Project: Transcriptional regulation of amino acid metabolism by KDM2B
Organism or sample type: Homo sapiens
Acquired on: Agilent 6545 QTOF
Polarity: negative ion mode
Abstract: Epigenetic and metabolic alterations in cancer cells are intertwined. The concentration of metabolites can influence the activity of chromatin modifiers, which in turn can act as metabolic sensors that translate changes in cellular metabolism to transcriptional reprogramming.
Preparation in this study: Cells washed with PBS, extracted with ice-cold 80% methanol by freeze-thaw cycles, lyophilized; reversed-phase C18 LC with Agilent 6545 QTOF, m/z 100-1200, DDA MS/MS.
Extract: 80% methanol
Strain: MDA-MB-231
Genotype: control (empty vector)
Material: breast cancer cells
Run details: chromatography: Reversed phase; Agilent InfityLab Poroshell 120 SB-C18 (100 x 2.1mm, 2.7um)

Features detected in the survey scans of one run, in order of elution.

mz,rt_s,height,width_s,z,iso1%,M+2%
227.128,668,5.6e4,6,-,-,-
267.006,669,5.6e4,50,-,-,-
409.051,669,4.2e4,6,-,-,-
461.007,669,4.0e4,18,-,-,-
407.034,669,3.7e4,5,-,-,-
236.096,670,1.6e5,5,-,-,-
273.135,671,8.9e4,5,-,-,-
459.011,671,4.1e4,6,-,-,-
345.156,672,3.5e4,6,-,-,-
374.990,674,4.5e4,12,-,-,-
258.171,674,1.1e5,5,-,-,-
255.160,674,4.1e4,3,-,-,-
351.009,675,2.1e5,186,-,-,-
186.998,675,6.3e4,10,-,-,-
377.025,675,4.8e4,26,-,-,-
365.024,675,1.2e5,11,1,12,-
344.980,675,6.0e4,9,-,-,-
207.004,675,4.6e4,5,-,-,-
461.192,675,4.3e4,13,-,-,-
120.044,676,8.5e4,6,-,-,-
697.871,676,5.5e4,5,2,80,-
509.043,676,3.6e4,9,-,-,-
267.077,677,1.8e5,5,1,15,-
303.055,677,1.5e5,3,-,-,-
347.034,677,8.2e4,116,-,-,-
157.049,677,4.8e4,14,-,-,-
406.997,678,5.5e4,13,-,-,-
461.007,678,4.9e4,7,-,-,-
164.926,678,7.0e4,19,-,-,-
271.155,678,4.1e4,21,-,-,-
346.056,679,3.6e4,141,-,-,-
368.999,680,1.9e5,118,-,-,-
459.047,681,5.2e4,30,-,-,-
342.007,681,4.5e4,86,-,-,-
257.139,681,2.6e5,4,1,14,-
479.035,681,3.7e4,6,-,-,-
268.985,682,9.3e4,65,-,-,-
311.014,682,8.1e4,8,-,-,-
376.986,682,7.6e4,8,-,-,-
229.009,682,6.9e4,12,-,-,-
